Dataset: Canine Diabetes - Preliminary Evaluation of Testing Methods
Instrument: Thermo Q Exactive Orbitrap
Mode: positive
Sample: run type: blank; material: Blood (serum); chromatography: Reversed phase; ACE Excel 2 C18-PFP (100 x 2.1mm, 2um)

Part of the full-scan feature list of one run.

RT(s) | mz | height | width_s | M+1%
671 | 149.521 | 1.5e5 | 2 | -
671 | 180.546 | 1.1e5 | 2 | -
671 | 73.532 | 1.4e5 | 2 | -
672 | 279.097 | 6.7e5 | 2 | 13
672 | 247.071 | 4.3e5 | 2 | 14
672 | 203.081 | 2.8e5 | 2 | 13
672 | 335.159 | 1.3e5 | 2 | -
672 | 83.517 | 1.8e5 | 1 | -
672 | 131.552 | 1.3e5 | 76 | -
673 | 183.137 | 1.5e5 | 7 | -
673 | 91.504 | 3.9e5 | 4 | -
673 | 82.537 | 2.4e5 | 3 | -
673 | 88.076 | 2.8e5 | 54 | -
673 | 73.532 | 1.5e5 | 2 | -
674 | 83.517 | 2.1e5 | 1 | -
674 | 89.008 | 2.3e5 | 3 | -
674 | 91.504 | 4.4e5 | 1 | -
675 | 82.537 | 2.8e5 | 2 | -
676 | 70.012 | 5.7e5 | 4 | -
676 | 168.085 | 2.1e5 | 3 | 21
676 | 73.532 | 1.5e5 | 2 | -
676 | 90.977 | 1.2e5 | 84 | -
676 | 102.532 | 7.2e5 | 258 | -
676 | 102.141 | 9.9e4 | 5 | -
676 | 215.164 | 4.5e5 | 3 | 13
676 | 197.153 | 2.1e5 | 4 | -
676 | 165.113 | 1.4e5 | 47 | -
677 | 83.517 | 1.8e5 | 3 | -
677 | 268.187 | 4.5e5 | 15 | -
677 | 91.504 | 4.3e5 | 4 | -
677 | 95.044 | 2.7e5 | 2 | -
678 | 266.151 | 1.9e5 | 14 | -
678 | 134.044 | 5.5e5 | 2 | -
678 | 83.517 | 1.5e5 | 1 | -
678 | 178.034 | 1.5e5 | 2 | -
678 | 149.521 | 1.4e5 | 2 | -
678 | 89.008 | 2.4e5 | 4 | -
678 | 229.179 | 1.2e5 | 15 | -
678 | 113.518 | 1.2e5 | 20 | -
678 | 73.532 | 1.2e5 | 2 | -
678 | 175.103 | 1.1e5 | 9 | -
679 | 83.517 | 1.7e5 | 1 | -
679 | 175.148 | 9.4e4 | 13 | -
679 | 70.012 | 5.2e5 | 1 | -
679 | 211.169 | 2.7e5 | 16 | -
679 | 84.959 | 9.7e4 | 2 | -
680 | 193.158 | 1.8e5 | 12 | -
680 | 261.086 | 1.7e5 | 2 | -
680 | 91.504 | 4.4e5 | 2 | -
680 | 252.183 | 1.1e5 | 13 | -
680 | 345.274 | 1.1e5 | 2 | -
680 | 195.114 | 1.0e5 | 10 | -
681 | 82.022 | 5.3e5 | 3 | -
681 | 83.517 | 1.9e5 | 1 | -
681 | 70.012 | 6.0e5 | 3 | -
682 | 225.195 | 3.3e5 | 2 | 13
682 | 174.601 | 4.7e5 | 12 | -
682 | 95.044 | 2.8e5 | 7 | -
682 | 94.546 | 2.7e5 | 84 | -
682 | 133.033 | 1.5e5 | 12 | -
682 | 91.504 | 4.8e5 | 2 | -
682 | 89.008 | 2.9e5 | 3 | -
682 | 91.008 | 1.2e5 | 13 | -
682 | 110.071 | 1.0e5 | 37 | -
683 | 331.247 | 2.6e5 | 2 | 17
683 | 84.959 | 9.3e4 | 4 | -
683 | 91.504 | 5.1e5 | 5 | -
683 | 163.093 | 1.6e5 | 2 | -
684 | 73.532 | 1.8e5 | 3 | -
684 | 83.517 | 1.7e5 | 3 | -
684 | 130.521 | 1.6e5 | 32 | -
684 | 88.509 | 9.4e4 | 28 | -
684 | 82.022 | 5.2e5 | 2 | -
684 | 102.007 | 2.6e5 | 4 | -
684 | 82.537 | 2.3e5 | 3 | -
684 | 369.188 | 1.0e5 | 2 | -
684 | 273.253 | 3.1e5 | 12 | -
684 | 181.122 | 1.2e5 | 4 | -
684 | 353.229 | 1.1e5 | 3 | -
685 | 173.046 | 6.6e5 | 2 | 18
685 | 151.533 | 5.4e5 | 2 | 18
685 | 144.048 | 3.4e5 | 2 | -
685 | 151.035 | 3.3e5 | 4 | -
685 | 149.023 | 3.1e5 | 2 | -
685 | 223.096 | 3.0e5 | 2 | -
685 | 156.071 | 2.7e5 | 2 | 32
685 | 376.201 | 2.5e5 | 3 | -
685 | 164.562 | 2.3e5 | 2 | -
685 | 350.090 | 1.7e5 | 3 | -
685 | 91.054 | 1.4e5 | 1 | -
685 | 249.562 | 6.1e5 | 2 | 27
685 | 386.138 | 3.0e5 | 2 | 20
685 | 345.111 | 2.2e5 | 2 | 24
685 | 123.033 | 1.9e5 | 2 | -
685 | 285.111 | 1.6e5 | 1 | 19
685 | 310.101 | 5.1e5 | 2 | 14
685 | 172.046 | 4.5e5 | 2 | 21
685 | 145.530 | 3.7e5 | 2 | -
685 | 152.533 | 3.5e5 | 2 | -
685 | 174.044 | 3.0e5 | 2 | -
685 | 152.552 | 2.9e5 | 2 | 22
685 | 167.537 | 2.9e5 | 2 | 25
685 | 193.573 | 2.7e5 | 2 | 25
685 | 144.563 | 2.4e5 | 2 | -
685 | 277.593 | 2.1e5 | 2 | -
685 | 153.531 | 2.0e5 | 2 | -
685 | 333.583 | 1.7e5 | 1 | 34
685 | 389.646 | 1.6e5 | 1 | 52
685 | 107.049 | 1.5e5 | 2 | -
685 | 261.031 | 1.5e5 | 2 | -
685 | 834.347 | 1.4e5 | 1 | 48
685 | 361.613 | 1.3e5 | 1 | 64
685 | 171.548 | 1.3e5 | 2 | -
685 | 124.515 | 1.3e5 | 1 | -
685 | 288.120 | 1.1e5 | 2 | -
685 | 417.677 | 9.7e4 | 1 | -
685 | 597.214 | 9.4e4 | 1 | -
686 | 207.054 | 4.8e5 | 2 | 25
686 | 149.059 | 4.4e5 | 2 | 6
686 | 103.054 | 4.3e5 | 2 | -
686 | 257.080 | 3.9e5 | 2 | 29
686 | 131.049 | 3.2e5 | 2 | -
686 | 330.075 | 3.2e5 | 2 | 17
686 | 575.233 | 2.9e5 | 2 | 45
686 | 569.216 | 2.8e5 | 2 | 31
686 | 190.086 | 2.6e5 | 2 | -
686 | 289.049 | 2.4e5 | 2 | -
686 | 404.111 | 2.1e5 | 2 | 15
686 | 192.065 | 2.1e5 | 2 | -
686 | 77.038 | 1.6e5 | 2 | -
686 | 174.546 | 1.6e5 | 2 | -
686 | 363.084 | 1.5e5 | 2 | -
686 | 135.558 | 1.4e5 | 2 | -
686 | 148.075 | 1.2e5 | 3 | -
686 | 361.084 | 1.8e5 | 2 | -
686 | 674.503 | 1.6e5 | 3 | -
686 | 409.151 | 1.2e5 | 1 | 52
686 | 873.354 | 9.6e4 | 1 | -
686 | 614.243 | 2.0e5 | 1 | 37
686 | 317.195 | 1.6e5 | 2 | -
686 | 608.226 | 1.5e5 | 2 | -
686 | 226.560 | 3.3e5 | 2 | 39
686 | 304.617 | 2.4e5 | 1 | -
686 | 437.182 | 1.7e5 | 1 | 59
686 | 381.119 | 9.4e4 | 1 | -
686 | 248.554 | 7.7e5 | 2 | -
686 | 276.585 | 3.0e5 | 2 | 30
686 | 269.067 | 2.1e5 | 2 | 33
686 | 339.177 | 1.5e5 | 2 | -
686 | 97.076 | 2.9e5 | 176 | -
686 | 171.137 | 2.8e5 | 5 | -
686 | 912.365 | 1.1e5 | 1 | 66
687 | 301.074 | 5.0e5 | 2 | 23
687 | 456.688 | 2.4e5 | 2 | 63
687 | 349.113 | 1.7e5 | 3 | -
687 | 428.656 | 1.5e5 | 1 | 52
687 | 191.053 | 1.0e5 | 2 | -
687 | 176.078 | 9.2e4 | 2 | -
687 | 653.254 | 4.9e5 | 2 | 30
687 | 402.094 | 3.3e5 | 2 | -
687 | 118.065 | 3.1e5 | 3 | -
687 | 150.525 | 2.1e5 | 3 | -
687 | 143.072 | 1.9e5 | 2 | -
687 | 336.191 | 1.9e5 | 3 | -
687 | 205.560 | 1.8e5 | 2 | -
687 | 665.210 | 1.4e5 | 2 | -
687 | 271.068 | 1.0e5 | 2 | -
687 | 248.078 | 1.0e5 | 2 | -
687 | 342.101 | 9.8e4 | 1 | -
687 | 132.080 | 7.5e5 | 2 | 11
687 | 246.065 | 7.4e5 | 2 | 30
687 | 183.565 | 5.7e5 | 3 | 25
687 | 117.056 | 4.6e5 | 2 | 11
687 | 151.525 | 3.8e5 | 3 | -
687 | 147.068 | 3.7e5 | 3 | -
687 | 384.122 | 3.2e5 | 3 | -
687 | 191.551 | 3.1e5 | 3 | -
687 | 144.081 | 3.1e5 | 2 | -
687 | 647.238 | 2.9e5 | 2 | -
687 | 400.094 | 2.5e5 | 2 | -
687 | 84.057 | 2.3e5 | 4 | -
687 | 98.096 | 1.9e5 | 4 | -
687 | 74.023 | 1.8e5 | 1 | -
687 | 224.070 | 1.5e5 | 2 | -
687 | 194.052 | 1.5e5 | 3 | -
687 | 316.604 | 1.3e5 | 1 | -
687 | 177.058 | 1.1e5 | 2 | -
687 | 447.131 | 1.0e5 | 2 | -
687 | 181.014 | 1.0e5 | 3 | -
687 | 535.112 | 1.0e5 | 2 | -
687 | 957.392 | 9.5e4 | 1 | -
687 | 476.194 | 6.3e5 | 2 | 62
687 | 187.086 | 5.7e5 | 2 | -
687 | 192.551 | 3.6e5 | 3 | 22
687 | 203.081 | 3.5e5 | 2 | -
687 | 142.539 | 3.1e5 | 3 | -
687 | 175.576 | 2.9e5 | 2 | -
687 | 628.264 | 2.5e5 | 1 | 67
687 | 261.159 | 2.1e5 | 2 | -
687 | 170.060 | 2.0e5 | 2 | -
687 | 448.162 | 1.8e5 | 2 | 69
687 | 141.983 | 1.7e5 | 3 | -
687 | 79.018 | 1.6e5 | 18 | -
687 | 115.054 | 1.4e5 | 2 | -
687 | 155.063 | 1.4e5 | 1 | -
687 | 175.052 | 1.0e5 | 2 | -
687 | 108.517 | 9.5e4 | 2 | -
687 | 631.272 | 6.2e5 | 2 | 34
687 | 609.292 | 6.1e5 | 2 | 36
687 | 296.091 | 5.4e5 | 2 | 38
687 | 304.141 | 4.5e5 | 2 | -
687 | 324.122 | 4.5e5 | 2 | 34
687 | 151.544 | 4.0e5 | 3 | 25
687 | 369.086 | 3.5e5 | 3 | -
687 | 170.540 | 3.2e5 | 2 | -
687 | 343.105 | 3.0e5 | 2 | -
687 | 288.573 | 2.9e5 | 2 | 37
687 | 626.317 | 2.5e5 | 1 | 28
687 | 951.380 | 2.1e5 | 2 | 61
687 | 154.539 | 2.0e5 | 3 | -
687 | 120.025 | 2.0e5 | 3 | -
687 | 187.043 | 1.9e5 | 3 | -
687 | 404.089 | 1.5e5 | 2 | -
687 | 173.520 | 1.5e5 | 2 | -
687 | 144.020 | 1.3e5 | 1 | -
687 | 322.175 | 1.2e5 | 2 | -
687 | 163.544 | 1.1e5 | 2 | -
687 | 102.066 | 9.9e4 | 2 | -
688 | 173.036 | 4.8e5 | 3 | -
688 | 350.206 | 4.7e5 | 2 | 20
688 | 194.033 | 1.9e5 | 2 | 13
688 | 152.523 | 1.6e5 | 3 | -
688 | 648.239 | 1.1e5 | 2 | -
688 | 193.549 | 1.1e5 | 3 | -
688 | 284.070 | 1.1e5 | 2 | -
688 | 265.081 | 9.3e4 | 2 | -
688 | 139.988 | 5.0e5 | 4 | -
688 | 193.033 | 1.6e5 | 2 | -
688 | 120.044 | 1.1e5 | 2 | -
688 | 172.519 | 1.0e5 | 2 | -
688 | 389.101 | 2.2e5 | 3 | -
688 | 213.078 | 1.7e5 | 3 | -
688 | 166.530 | 1.2e5 | 2 | -
688 | 424.326 | 3.4e5 | 4 | -
688 | 407.299 | 9.7e4 | 4 | -
688 | 70.012 | 4.4e5 | 1 | -
688 | 429.281 | 1.4e5 | 4 | -
689 | 172.169 | 1.3e5 | 2 | -
689 | 102.007 | 2.3e5 | 2 | -
689 | 83.517 | 1.8e5 | 2 | -
689 | 89.008 | 2.4e5 | 2 | -
689 | 73.532 | 1.5e5 | 2 | -
689 | 251.180 | 1.3e5 | 5 | -
690 | 82.022 | 4.6e5 | 3 | -
690 | 102.061 | 2.7e5 | 3 | -
690 | 227.163 | 1.2e5 | 3 | -
690 | 89.008 | 2.8e5 | 1 | -
690 | 245.174 | 1.7e5 | 2 | -
690 | 183.091 | 9.7e4 | 2 | -
690 | 111.052 | 9.6e4 | 1 | -
691 | 92.522 | 2.7e5 | 6 | -
691 | 251.127 | 1.0e5 | 2 | -
691 | 343.294 | 5.2e5 | 2 | 21
691 | 92.503 | 1.0e5 | 9 | -
691 | 186.018 | 1.3e5 | 41 | -
691 | 70.012 | 5.2e5 | 6 | -
691 | 82.022 | 5.0e5 | 2 | -
691 | 195.137 | 9.3e4 | 4 | -
692 | 151.075 | 3.3e5 | 4 | 10
692 | 102.007 | 2.7e5 | 4 | -
693 | 100.029 | 1.1e5 | 26 | -
693 | 197.153 | 1.7e5 | 3 | -
693 | 82.019 | 1.2e5 | 1 | -
693 | 171.005 | 1.2e5 | 50 | -
693 | 82.022 | 4.7e5 | 1 | -
693 | 169.158 | 3.6e5 | 4 | -
693 | 193.973 | 1.5e5 | 59 | -
693 | 262.177 | 1.2e5 | 2 | -
694 | 272.221 | 1.4e5 | 2 | -
694 | 82.022 | 5.1e5 | 2 | -
694 | 82.537 | 2.4e5 | 5 | -
694 | 83.517 | 1.6e5 | 1 | -
694 | 103.532 | 1.1e5 | 6 | -
694 | 109.101 | 1.0e5 | 16 | -
695 | 111.051 | 9.7e4 | 3 | -
695 | 127.111 | 1.1e5 | 31 | -
696 | 70.012 | 5.3e5 | 6 | -
696 | 83.517 | 2.1e5 | 2 | -
696 | 145.122 | 2.0e5 | 2 | -
696 | 73.065 | 1.3e5 | 2 | -
696 | 289.237 | 2.1e5 | 3 | -
696 | 137.132 | 1.3e5 | 4 | -
696 | 82.022 | 5.0e5 | 4 | -
696 | 98.984 | 1.2e5 | 92 | -
697 | 89.008 | 3.1e5 | 3 | -
697 | 84.959 | 9.9e4 | 62 | -
697 | 91.504 | 6.0e5 | 10 | -
697 | 111.053 | 9.4e4 | 3 | -
697 | 82.537 | 2.4e5 | 7 | -
697 | 104.532 | 1.5e5 | 47 | -
698 | 348.273 | 2.1e5 | 4 | -
698 | 102.006 | 2.7e5 | 5 | -
698 | 213.600 | 1.8e5 | 3 | -
698 | 99.014 | 1.6e5 | 15 | -
698 | 110.989 | 1.0e5 | 4 | -
698 | 89.008 | 2.7e5 | 1 | -
698 | 214.600 | 1.4e5 | 4 | -
699 | 74.060 | 4.4e5 | 4 | -
699 | 185.100 | 9.9e4 | 4 | -
699 | 255.158 | 1.6e5 | 2 | -
699 | 89.008 | 3.3e5 | 1 | -
700 | 226.127 | 4.0e5 | 4 | -
700 | 211.132 | 9.8e4 | 4 | -
700 | 185.116 | 1.7e5 | 6 | -
700 | 197.625 | 9.3e4 | 3 | -
700 | 348.201 | 2.0e5 | 2 | 21
700 | 225.148 | 1.8e5 | 3 | 15
700 | 101.925 | 9.2e4 | 3 | -
700 | 82.022 | 4.6e5 | 2 | -
700 | 102.141 | 1.1e5 | 3 | -
701 | 70.012 | 4.7e5 | 2 | -
701 | 102.065 | 1.1e5 | 3 | -
701 | 83.517 | 2.0e5 | 2 | -
702 | 89.008 | 3.4e5 | 2 | -
702 | 73.532 | 1.5e5 | 5 | -
702 | 92.503 | 1.1e5 | 3 | -
703 | 82.022 | 4.8e5 | 2 | -
703 | 83.517 | 1.7e5 | 2 | -
703 | 106.029 | 1.6e5 | 43 | -
704 | 82.019 | 9.6e4 | 3 | -
704 | 70.012 | 5.3e5 | 4 | -
704 | 74.060 | 4.2e5 | 23 | -
704 | 83.517 | 1.7e5 | 2 | -
705 | 94.546 | 2.2e5 | 61 | -
705 | 89.008 | 3.0e5 | 4 | -
706 | 82.022 | 4.7e5 | 3 | -
706 | 102.061 | 2.7e5 | 17 | -
706 | 102.004 | 1.3e5 | 3 | -
706 | 88.509 | 9.5e4 | 17 | -
707 | 83.517 | 1.7e5 | 2 | -
707 | 213.148 | 1.8e5 | 3 | 16
707 | 99.014 | 1.7e5 | 5 | -
707 | 91.024 | 1.3e5 | 40 | -
707 | 70.012 | 5.1e5 | 3 | -
707 | 82.022 | 5.0e5 | 1 | -
707 | 73.532 | 1.2e5 | 3 | -
707 | 82.019 | 1.0e5 | 1 | -
707 | 89.008 | 3.4e5 | 2 | -
708 | 82.537 | 2.4e5 | 5 | -
708 | 83.517 | 1.7e5 | 2 | -
708 | 837.256 | 1.3e5 | 2 | 45
708 | 79.018 | 1.3e5 | 5 | -
708 | 304.175 | 1.4e5 | 2 | -
708 | 309.130 | 3.5e5 | 2 | 14
709 | 88.509 | 1.1e5 | 3 | -
709 | 89.008 | 3.1e5 | 2 | -
709 | 73.532 | 1.4e5 | 1 | -
709 | 83.517 | 1.9e5 | 2 | -
710 | 82.022 | 4.9e5 | 4 | -
710 | 73.532 | 1.3e5 | 1 | -
710 | 102.007 | 2.7e5 | 10 | -
710 | 110.990 | 1.1e5 | 9 | -
710 | 92.503 | 1.1e5 | 3 | -
711 | 89.008 | 3.9e5 | 1 | -
711 | 95.044 | 2.8e5 | 6 | -
711 | 92.522 | 2.5e5 | 26 | -
711 | 92.503 | 9.5e4 | 2 | -
711 | 209.153 | 2.3e5 | 3 | 18
712 | 84.064 | 3.7e5 | 2 | -
712 | 82.022 | 4.6e5 | 1 | -
712 | 102.061 | 2.7e5 | 3 | -
712 | 99.014 | 2.0e5 | 6 | -
712 | 317.149 | 1.1e5 | 2 | -
712 | 83.517 | 1.9e5 | 4 | -
712 | 111.051 | 1.2e5 | 2 | -
713 | 89.008 | 3.5e5 | 3 | -
713 | 79.018 | 1.3e5 | 30 | -
713 | 70.012 | 4.5e5 | 4 | -
713 | 214.089 | 4.0e5 | 3 | 10
713 | 188.061 | 2.7e5 | 3 | -
713 | 92.503 | 1.0e5 | 1 | -
714 | 91.504 | 7.3e5 | 16 | -
714 | 482.368 | 3.9e5 | 5 | 27
714 | 465.341 | 1.1e5 | 5 | -
714 | 309.168 | 9.5e4 | 2 | -
714 | 102.060 | 2.5e5 | 6 | -
715 | 82.022 | 4.5e5 | 1 | -
715 | 99.014 | 1.8e5 | 2 | -
715 | 73.532 | 1.4e5 | 2 | -
715 | 111.051 | 1.1e5 | 2 | -
715 | 109.042 | 1.9e5 | 35 | -
715 | 91.504 | 7.0e5 | 1 | -
715 | 264.193 | 1.1e5 | 11 | -
715 | 487.323 | 1.1e5 | 5 | 30
715 | 92.503 | 1.1e5 | 3 | -
716 | 95.044 | 2.5e5 | 14 | -
716 | 367.331 | 1.2e5 | 2 | 33
716 | 89.008 | 3.6e5 | 3 | -
716 | 83.517 | 1.8e5 | 2 | -
716 | 73.532 | 1.5e5 | 1 | -
